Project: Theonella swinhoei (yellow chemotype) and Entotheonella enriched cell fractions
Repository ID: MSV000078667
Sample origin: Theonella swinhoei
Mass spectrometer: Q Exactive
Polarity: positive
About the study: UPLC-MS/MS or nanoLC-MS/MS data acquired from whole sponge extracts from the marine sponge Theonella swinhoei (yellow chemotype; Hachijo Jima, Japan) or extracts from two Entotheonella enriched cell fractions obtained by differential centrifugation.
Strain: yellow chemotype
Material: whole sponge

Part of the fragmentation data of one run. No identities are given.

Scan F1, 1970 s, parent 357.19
195.0838 999
343.1723 939
139.0212 284
344.1754 210
153.0369 101
196.0873 75
161.0962 62
193.0682 51
194.0756 50
179.0528 44
162.1041 44
95.0860 44
83.0860 37
109.1013 34
247.0780 33
133.1013 31
87.0268 31
163.1121 30
81.0704 29
179.1066 29
285.0100 28
91.0585 26

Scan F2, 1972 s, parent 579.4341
255.2317 999
171.1380 288
175.1329 128
157.1223 63
233.1744 52
172.1412 36
133.0862 31
495.8339 27
283.2633 23
256.2353 16
505.3373 15
176.1362 14
447.2923 14
199.1695 14
389.2513 13
159.1381 13
299.0620 13
291.2166 13
563.3786 12
167.0929 10
477.8231 10

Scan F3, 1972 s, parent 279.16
179.0001 999
149.0233 585
160.9895 460
118.9428 180
136.9532 125
180.0025 61
150.0266 52
177.0051 48
95.0860 45
81.0705 34
197.0104 34
109.1016 32
161.9918 29
83.0861 26
90.9482 24
263.2367 24
69.0706 24
158.9941 23
97.1017 21
131.9870 20
245.2261 20
116.9636 19

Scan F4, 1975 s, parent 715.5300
313.2736 999
329.1773 941
310.1586 693
227.2006 541
347.1882 401
520.3008 307
283.2627 291
311.1640 278
314.2772 260
175.1330 201
255.2316 197
308.1431 181
330.1803 171
403.2138 153
195.0839 134
521.3015 125
240.0812 117
309.1500 105
254.0960 95
157.1223 90
402.2061 90
312.1717 89

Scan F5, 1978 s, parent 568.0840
175.1330 999
157.1222 557
227.2004 292
233.1747 247
184.0734 170
118.0948 107
291.2156 70
159.1387 68
176.1362 60
283.2662 51
255.2320 51
228.2036 48
251.1851 48
295.1384 45
173.1167 44
362.1351 42
146.8541 30

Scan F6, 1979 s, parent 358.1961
358.1958 999
343.1725 898
195.0839 463
344.1757 250
139.0212 232
179.0526 94
153.0370 92
57.0708 73
345.1726 65
196.0870 59
161.0960 53
95.0860 47
194.0762 44
83.0862 42
193.0682 41
162.1043 38
71.0862 37
81.0706 35
109.1019 33
133.1012 32
97.1019 31
69.0706 25

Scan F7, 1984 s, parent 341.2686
95.0861 999
81.0705 859
133.0650 845
151.0754 772
69.0706 736
83.0862 626
109.1016 576
57.0707 553
179.1067 501
97.1017 500
67.0550 409
71.0863 391
135.0806 319
123.1171 301
135.1170 289
121.1015 285
325.2153 277
107.0859 238
105.0703 236
55.0551 210
149.1326 204
111.1171 204

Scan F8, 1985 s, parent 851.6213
175.1329 999
157.1224 659
233.1742 232
118.0950 171
176.1363 74
173.1183 59
713.0170 59
159.1382 57
251.1853 48
364.7166 48
133.0863 43
219.8199 37
158.1258 35
158.9568 30
168.1506 30
172.0773 29

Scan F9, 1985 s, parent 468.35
104.1075 999
368.3522 592
255.2318 268
311.2943 208
184.0734 166
369.3554 163
328.3210 95
256.2354 67
105.1107 57
133.0861 50
125.0000 47
312.2977 44
354.2091 36
123.1171 34
101.0602 32
102.0919 31
259.2424 29
227.2005 28
195.0840 28
109.1016 28
183.0419 25
329.3245 21

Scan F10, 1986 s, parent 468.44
104.1075 999
368.3523 620
255.2318 277
468.4431 259
311.2944 213
369.3554 163
184.0735 151
328.3213 98
256.2358 67
105.1108 61
312.2975 50
133.0861 48
125.0001 38
102.0919 38
123.1173 30
195.0841 29
101.0604 28
259.2419 26
354.2092 26
109.1018 24
329.3233 24
183.0423 23

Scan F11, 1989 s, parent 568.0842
175.1329 999
157.1221 477
227.1998 350
233.1751 161
159.1384 87
309.2272 86
118.0949 84
444.0496 72
548.1209 68
297.8411 66
176.1362 65
238.0042 60
157.0858 57
140.9027 43
122.8926 38

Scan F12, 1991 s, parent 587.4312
175.1328 999
157.1224 503
233.1748 244
256.2631 212
159.1382 68
176.1366 64
231.1122 53
133.0861 53
173.0714 49
536.2698 48
313.2744 46
173.1175 43
264.0640 43
583.1624 38
367.1426 38
309.2274 35
466.1021 33
174.0722 32
352.3748 32
304.0985 32
158.1257 30
203.0923 29

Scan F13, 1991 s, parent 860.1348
175.1333 999
157.1225 482
233.1740 395
133.0863 106
159.1380 98
301.3267 64
149.0229 60
313.2739 60
337.3545 57
174.7904 57
262.9772 48

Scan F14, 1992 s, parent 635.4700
227.2006 999
171.1380 786
353.2660 658
309.2787 210
304.2608 197
354.2693 163
228.2040 150
502.4250 119
172.1413 89
199.1693 61
133.0860 60
305.2645 48
310.2816 43
581.2426 41
503.4280 39
525.1805 38
149.0235 36
313.2739 32
299.0612 32
307.2628 26
175.1331 26
355.2721 25

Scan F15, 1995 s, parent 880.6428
175.1328 999
157.1223 618
233.1745 243
159.1378 151
176.1357 146
133.0861 77
158.1259 58
313.2719 50
296.2416 44
169.0255 42
557.0765 42
234.1784 38
173.1170 38
231.0905 33
248.1442 32
124.9995 32
239.7936 30
168.1507 30

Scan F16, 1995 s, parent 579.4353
255.2317 999
175.1330 250
157.1223 113
233.1746 109
495.8341 70
283.2627 51
133.0861 47
171.1376 47
167.0930 35
189.1022 32
447.2926 25
477.8231 24
496.8362 24
176.1366 23
367.2684 23
563.3790 23
291.2165 20
159.1378 20
389.2519 20
299.0616 20
295.1433 19
505.3334 19

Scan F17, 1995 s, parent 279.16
179.0002 999
149.0234 614
160.9895 475
118.9429 189
136.9533 124
180.0027 61
150.0267 57
177.0050 48
95.0861 46
81.0705 41
109.1017 34
197.0108 33
263.2369 28
83.0862 28
90.9483 26
245.2264 26
161.9920 25
69.0707 25
97.1017 24
123.1171 23
116.9637 22
131.9871 20

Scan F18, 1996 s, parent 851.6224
175.1330 999
157.1225 661
233.1747 178
118.0949 163
159.1383 163
158.1255 72
149.0238 67
176.1367 66
133.0857 64
251.1851 55
837.8862 48
313.2733 45
291.2166 44
290.0052 44
299.0597 43
472.2811 41
173.1181 39
123.1178 30
193.1454 29
246.1545 29
168.0688 29
175.0759 28

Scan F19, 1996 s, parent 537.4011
255.2318 999
59.0500 220
256.2355 189
89.0603 97
299.0620 60
87.0447 48
57.0344 39
117.0913 27
167.0555 27
283.2635 25
133.0861 24
256.2628 21
57.0707 20
71.0863 19
95.0861 18
115.0758 18
73.0476 17
99.0810 17
91.0580 17
171.1381 16
300.0622 16
138.0221 16

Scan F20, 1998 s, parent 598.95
255.2318 999
175.1329 519
157.1223 235
233.1748 210
256.2353 197
227.2005 126
133.0859 94
309.2268 54
505.3342 49
447.2921 47
563.3757 46
313.2730 44
283.2630 42
367.2681 41
176.1360 41
291.2160 40
234.1776 40
173.1172 39
299.0616 39
389.2493 37
215.1642 35
159.1379 34

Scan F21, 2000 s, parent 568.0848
175.1330 999
227.2004 627
157.1224 541
233.1740 209
255.2310 161
283.2624 145
118.0947 142
425.8257 69
159.1377 63
407.8174 63
133.0862 59
176.1366 57
158.1254 54
481.8148 53
284.2654 52
426.8297 48
157.0862 46
228.2028 45
173.1172 43
251.1847 42
537.8003 41
234.1778 37

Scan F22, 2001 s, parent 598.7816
175.1329 999
255.2316 654
157.1224 445
233.1747 424
256.2355 134
505.3348 130
447.2935 127
563.3749 118
291.2163 108
159.1381 100
176.1366 90
389.2513 86
309.2270 83
367.2699 80
251.1852 75
133.0861 74
234.1781 74
173.1173 62
425.3118 55
158.1257 51
137.1070 44
227.2002 43

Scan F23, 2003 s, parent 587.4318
175.1329 999
157.1224 510
233.1750 280
256.2635 193
176.1368 113
159.1382 57
251.1857 51
149.0239 49
167.0928 43
304.2579 37
158.1256 37
133.0860 36
193.1438 33
439.3931 31
270.9761 30
489.3734 29
173.1184 27
259.0266 27
259.0528 27
227.2012 26
208.1802 23

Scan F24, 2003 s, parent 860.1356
175.1331 999
157.1225 619
233.1752 374
133.0861 213
313.2746 185
159.1382 146
149.0238 129
195.0810 129
176.1364 95
292.9430 86
167.0857 84
290.9471 80
251.1852 77
326.9893 72
299.0605 72
168.0686 68
367.2682 67
291.2172 67
325.2149 67
191.1427 66
173.0594 63
173.1173 62

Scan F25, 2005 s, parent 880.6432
175.1329 999
157.1223 692
233.1750 192
176.1360 98
133.0860 73
158.1259 68
173.1174 61
724.3817 54
877.7664 51
469.1125 47
552.2284 47
485.1122 43
367.1743 41
247.0729 39
183.1161 38
209.1919 37
159.1378 35
213.0529 35
125.0010 26

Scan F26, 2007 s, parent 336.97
149.0234 999
254.8883 298
236.8778 189
150.0267 110
295.9272 78
71.0863 56
253.8800 51
95.0860 36
89.0603 32
81.0705 31
240.9094 31
83.0862 29
109.1017 28
171.1381 27
97.1017 25
191.1429 25
226.8937 25
255.8899 21
85.1018 20
252.8932 19
218.8671 19
308.8999 18

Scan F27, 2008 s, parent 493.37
255.2319 999
256.2352 180
283.2631 102
117.0914 44
104.1062 38
115.0758 29
133.0861 28
363.1729 24
313.2738 23
284.2664 18
211.9702 18
257.2379 17
171.1381 13
175.1334 13
109.1016 13
195.0842 13
425.8267 12
191.9713 11
184.0736 11
121.0651 11
213.9654 10
325.2734 10

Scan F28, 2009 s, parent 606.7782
175.1329 999
309.2783 813
283.2631 705
199.1694 562
157.1221 531
171.1379 413
227.2003 371
564.4875 361
133.0860 338
505.4135 288
233.1743 278
362.1390 268
174.9920 191
173.0717 179
202.0931 176
264.0658 172
310.2829 168
231.1150 159
304.0956 154
363.1437 145
174.0721 138
255.2309 132

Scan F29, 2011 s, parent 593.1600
175.1329 999
157.1224 466
285.0094 413
233.1746 392
355.0699 195
299.0611 186
239.0954 123
176.1362 119
286.0093 100
159.1380 83
251.1849 68
309.2786 67
367.2672 62
234.1778 61
291.2162 61
287.0067 60
356.0704 56
158.1259 56
300.0620 53
309.2268 53
173.1174 52
149.0452 50

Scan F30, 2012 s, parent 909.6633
175.1330 999
157.1225 576
133.0862 270
313.2731 270
233.1744 215
354.2076 172
299.0617 151
159.1382 124
176.1362 122
592.4397 116
259.1689 116
173.0599 115
149.0235 98
359.0280 83
168.0692 53
191.1430 48
447.3492 48
314.2765 46
195.0833 44
158.1257 43
167.0707 42
190.0516 38

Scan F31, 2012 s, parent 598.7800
175.1330 999
255.2317 477
233.1747 448
157.1224 433
227.2003 128
133.0860 115
505.3352 97
256.2354 94
291.2160 92
447.2918 92
563.3774 91
159.1380 90
176.1367 90
309.2278 72
367.2685 71
299.0609 65
193.1433 58
425.3091 58
251.1851 56
215.1643 55
137.1071 53
389.2500 52

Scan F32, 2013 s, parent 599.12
175.1330 999
255.2319 528
233.1746 449
157.1224 414
227.2001 145
133.0860 135
176.1365 127
256.2355 116
563.3795 101
389.2505 99
291.2169 95
447.2938 92
309.2276 92
505.3354 92
367.2695 91
159.1383 82
313.2729 79
299.0615 68
173.1175 64
234.1781 61
251.1853 55
425.3093 55

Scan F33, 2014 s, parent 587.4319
175.1329 999
157.1223 441
233.1738 324
256.2635 240
176.1362 152
159.1382 70
167.0925 66
227.2005 63
251.1855 59
532.8454 46
267.8200 42
158.1259 40
258.1778 32

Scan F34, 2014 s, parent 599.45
175.1329 999
233.1746 490
157.1223 480
255.2315 337
447.2945 120
505.3337 115
159.1380 103
563.3766 101
176.1360 99
389.2484 98
291.2167 92
251.1842 89
309.2273 88
133.0859 83
256.2345 74
173.1176 71
367.2683 69
320.2559 66
234.1780 62
299.0606 61
425.3102 55
158.1258 54

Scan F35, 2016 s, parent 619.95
175.1330 999
157.1224 537
233.1745 336
239.1067 259
318.9208 243
133.0861 225
313.2722 223
176.1358 163
299.0619 141
495.8337 112
264.0651 110
563.3779 106
159.1380 103
149.0234 98
447.1135 84
447.2917 78
307.2625 77
309.2262 77
227.2000 75
362.1387 74
135.0805 72
505.3328 67

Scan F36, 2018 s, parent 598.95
175.1329 999
255.2316 581
157.1224 487
233.1744 399
227.2000 221
133.0862 176
447.2926 118
256.2347 118
505.3351 100
176.1359 99
324.1735 89
563.3747 53
367.2688 50
291.2164 50
159.1382 48
309.2272 47
299.0618 46
307.2651 45
251.1851 44
389.2502 41
310.1586 40
322.1623 40

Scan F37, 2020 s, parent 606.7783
175.1329 999
157.1224 411
283.2628 283
227.2006 200
171.1378 195
309.2787 103
233.1745 98
564.4837 92
199.1685 77
159.1385 73
505.4218 68
176.1366 62
473.1274 58
367.2677 56
251.1848 55
384.9087 53
173.1163 46
299.0041 46
228.1980 41
133.0859 39
214.0736 37

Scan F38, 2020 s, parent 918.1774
175.1331 999
157.1225 632
313.2733 569
233.1752 368
195.0814 200
133.0860 186
149.0235 170
441.0310 161
290.9461 155
329.1785 153
167.0853 138
314.2763 137
227.2005 125
327.1660 123
349.1510 122
176.1368 120
159.1381 118
168.0691 109
173.0597 107
251.1851 99
230.1134 97
292.9435 96

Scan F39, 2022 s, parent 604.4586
175.1329 999
157.1222 456
233.1750 271
362.1383 176
231.1127 134
133.0861 93
363.1435 86
173.0718 85
159.1381 84
304.0979 84
305.1040 52
173.1173 50
202.0923 47
478.2312 46
299.0619 45
264.0658 44
479.2299 42
154.0784 41
232.1153 40
203.0937 37
251.1843 36
595.3105 34

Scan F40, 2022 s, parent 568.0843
227.2004 999
175.1331 765
157.1224 345
233.1743 252
283.2620 209
425.8248 196
255.2316 171
184.0728 98
313.2754 85
407.8174 81
133.0859 76
548.4253 75
118.0950 71
176.1357 69
157.0859 63
340.3250 63
284.2652 54
228.2036 51
414.4369 49
159.1370 46
395.4693 41
211.9696 40

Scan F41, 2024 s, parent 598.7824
175.1330 999
255.2319 616
157.1224 472
233.1749 394
227.2003 256
133.0862 252
256.2343 81
159.1379 78
309.2258 78
176.1361 78
313.2736 67
447.2917 67
299.0615 60
158.1259 59
389.2479 57
287.0077 55
291.2154 54
505.3316 50
251.1849 48
228.2036 45
367.2660 44
320.2561 44

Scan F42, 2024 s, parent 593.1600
175.1328 999
285.0092 771
157.1223 522
355.0695 431
233.1745 395
227.2004 286
299.0617 281
239.0947 251
171.1381 236
286.0101 195
255.2322 169
356.0704 165
176.1364 142
418.9945 117
309.2788 103
291.2161 93
344.9747 91
300.0620 86
367.2694 80
287.0060 77
167.0556 76
268.9785 70

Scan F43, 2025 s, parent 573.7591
175.1329 999
157.1222 563
233.1745 414
167.0927 382
133.0860 250
343.6739 195
189.1019 160
559.4370 153
283.2620 151
449.1635 145
431.1556 133
159.1378 122
295.1420 114
120.0810 108
420.1977 100
176.1362 98
215.1272 97
318.9193 95
313.2738 89
309.2265 86
309.1587 84
447.2888 82

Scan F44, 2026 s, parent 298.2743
95.0861 999
83.0862 921
69.0707 912
97.1017 875
81.0705 774
57.0708 649
109.1016 605
71.0863 563
67.0550 398
121.1014 358
123.1171 349
111.1172 329
85.1018 326
135.1169 324
55.0551 258
107.0859 244
93.0704 233
149.1326 222
133.1012 201
97.0652 191
111.0808 184
100.0762 177

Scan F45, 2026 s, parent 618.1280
175.1329 999
157.1223 467
233.1747 398
133.0860 111
176.1365 87
239.1063 87
291.2162 77
309.2268 75
563.3747 75
505.3321 67
367.2682 67
313.2736 66
159.1381 65
149.0231 62
447.2932 59
389.2520 57
251.1829 49
234.1784 37
137.1070 36
173.1175 35
285.0094 33
215.1633 32

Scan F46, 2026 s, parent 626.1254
227.2004 999
283.2628 913
175.1330 426
255.2316 262
355.0695 221
157.1224 210
362.1389 205
284.2662 190
299.0612 188
285.0092 156
233.1744 153
264.0652 147
133.0861 137
304.0965 110
173.0718 98
149.0233 98
363.1431 97
359.0270 94
231.1138 88
305.1042 88
202.0925 74
223.0639 73

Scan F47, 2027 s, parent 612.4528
175.1330 999
157.1223 403
255.2317 360
233.1748 297
282.2790 213
227.2001 197
265.2526 111
355.0692 100
176.1363 98
159.1379 92
247.2412 89
285.0096 79
135.1171 69
256.2336 64
251.1851 44
149.1323 43
313.2737 42
291.2159 42
357.0697 33
286.0077 32
133.0861 32
299.0624 31

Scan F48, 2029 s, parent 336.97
149.0233 999
254.8882 472
236.8777 320
295.9270 124
150.0266 111
253.8801 79
71.0863 57
240.9092 44
95.0860 42
226.8934 41
255.8893 39
252.8930 36
81.0705 32
109.1016 31
83.0861 31
222.8985 28
234.8822 26
97.1016 25
218.8665 25
171.1378 23
296.9320 23
89.0603 23

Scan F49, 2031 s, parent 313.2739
57.0707 999
71.0863 818
95.0861 592
85.1018 544
109.1015 416
159.1170 410
91.0548 404
81.0704 403
83.0862 349
69.0706 283
97.1016 282
67.0550 246
57.0344 231
173.1327 228
313.2740 185
133.1014 181
149.0233 154
123.1169 134
89.0604 118
121.1012 97
107.0860 95
55.0551 95

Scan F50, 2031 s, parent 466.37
255.2318 999
368.3522 250
256.2351 195
311.2944 70
104.1074 66
171.1379 53
227.2006 38
361.0262 38
133.0861 37
328.3213 36
101.0603 21
223.0634 16
359.0280 15
109.1016 14
117.0915 14
257.2380 13
184.0733 13
225.0424 12
123.1170 12
360.0279 12
362.0252 12
167.0555 11

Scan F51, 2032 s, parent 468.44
255.2319 999
368.3523 400
256.2354 257
468.4438 160
104.1076 135
311.2946 127
369.3557 103
328.3210 59
133.0862 39
101.0603 34
117.0915 31
312.2975 31
123.1172 26
102.0919 26
257.2388 25
184.0735 22
173.0716 22
109.1016 22
227.2012 21
362.1402 20
370.3604 17
304.0967 17

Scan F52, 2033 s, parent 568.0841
227.2007 999
175.1329 606
157.1224 302
255.2314 237
283.2613 222
425.8258 201
228.2040 145
407.8173 123
233.1743 120
133.0861 113
313.2737 97
118.0950 92
426.8256 86
256.2349 82
566.4320 82
284.2666 81
481.8164 73
184.0730 47
309.2273 42
211.9702 41
549.4249 37
159.1384 36

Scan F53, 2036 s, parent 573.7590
175.1329 999
167.0928 534
157.1223 531
233.1745 395
133.0858 242
189.1021 227
318.9214 187
343.6730 182
120.0810 144
313.2735 140
344.1761 136
559.4371 127
176.1362 127
309.1595 119
190.0863 101
159.1379 96
295.1428 95
560.4410 87
148.0756 86
291.2166 85
251.1847 83
173.0594 81

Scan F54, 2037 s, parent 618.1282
175.1329 999
157.1224 499
233.1746 470
505.3336 133
447.2927 114
176.1363 111
159.1381 109
563.3734 107
291.2161 106
149.0234 103
133.0860 92
309.2274 88
251.1853 85
389.2489 71
425.3108 71
158.1255 69
173.1174 66
234.1782 65
299.0605 59
367.2679 57
239.1061 57
215.1645 49

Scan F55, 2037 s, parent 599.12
175.1329 999
255.2317 611
157.1223 457
233.1748 445
227.2008 353
133.0860 257
256.2356 186
299.0612 171
313.2733 133
176.1363 125
447.2919 115
389.2509 101
505.3349 98
159.1378 92
307.2627 89
195.0841 84
597.4387 83
563.3774 83
251.1862 82
291.2162 80
300.0621 77
228.2040 74

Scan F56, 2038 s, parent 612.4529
175.1329 999
157.1223 464
233.1747 436
255.2317 207
227.2002 185
282.2787 170
355.0698 126
176.1361 115
247.2416 107
265.2521 103
285.0086 100
159.1377 94
291.2160 79
234.1786 70
309.2267 67
357.0665 43
299.0612 42
367.2692 41
158.1261 40
251.1849 38
313.2715 36
133.0863 33

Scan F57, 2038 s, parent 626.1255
227.2005 999
175.1330 987
283.2630 723
157.1224 487
233.1744 289
255.2325 240
284.2668 212
299.0626 183
355.0703 113
133.0859 92
264.0645 91
173.0721 84
202.0926 83
362.1391 79
285.0095 78
313.2721 71
305.1012 68
174.0715 66
232.1138 62
487.9377 57
261.2216 55
422.9753 53

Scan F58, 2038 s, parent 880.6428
175.1330 999
157.1221 640
233.1740 277
227.2005 267
313.2729 247
149.0233 194
199.1693 183
133.0862 178
552.2181 100
159.1379 97
299.0622 94
168.0691 86
169.0264 83
176.1359 81
125.0003 76
355.0679 74
158.1253 58
314.2780 54
354.2956 53
217.2591 53
293.9933 47
258.7447 44

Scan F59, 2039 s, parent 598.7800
175.1329 999
255.2315 639
157.1223 500
233.1745 458
227.2006 344
133.0860 270
256.2344 192
299.0605 182
176.1359 121
313.2734 119
159.1377 102
367.2678 98
309.2272 88
389.2497 87
307.2624 85
251.1856 85
287.0072 82
301.0582 81
447.2906 78
505.3344 76
285.0090 69
137.1065 69

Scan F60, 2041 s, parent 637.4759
175.1330 999
227.2006 753
171.1381 578
233.1748 441
157.1224 427
522.4058 277
309.2788 250
353.2661 178
228.2041 172
354.2694 169
307.2243 158
133.0861 149
502.4253 142
299.0615 131
447.2923 118
621.4186 114
563.3764 111
505.3345 110
525.1795 103
172.1415 98
581.2424 93
291.2162 93

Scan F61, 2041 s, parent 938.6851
175.1328 999
157.1223 613
429.2340 310
149.0232 309
133.0860 240
233.1743 235
430.2185 216
195.0830 194
299.0620 187
313.2735 185
358.1942 172
389.1605 165
462.1884 143
159.1380 110
353.2658 105
177.1642 101
416.1469 66
499.0844 60
266.1208 60
235.0957 58
390.1660 58
282.2798 57

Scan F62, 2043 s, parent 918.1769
175.1330 999
157.1223 544
233.1747 371
313.2733 232
195.0809 172
133.0860 156
159.1378 139
149.0238 133
327.1644 121
290.9461 113
176.1362 88
167.0853 86
227.2000 85
158.1258 79
306.9055 77
441.0315 75
309.2265 74
171.1377 72
168.0693 71
299.0619 70
354.2084 68
405.0520 67

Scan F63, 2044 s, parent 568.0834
227.2002 999
175.1327 655
255.2316 558
157.1223 337
425.8260 188
283.2630 164
566.4313 164
407.8169 142
133.0862 130
228.2039 129
284.2658 128
313.2744 126
256.2357 76
233.1743 75
548.4234 73
426.8257 71
184.0730 65
227.1791 58
118.0947 56
549.4233 52
189.1025 49
211.9706 48
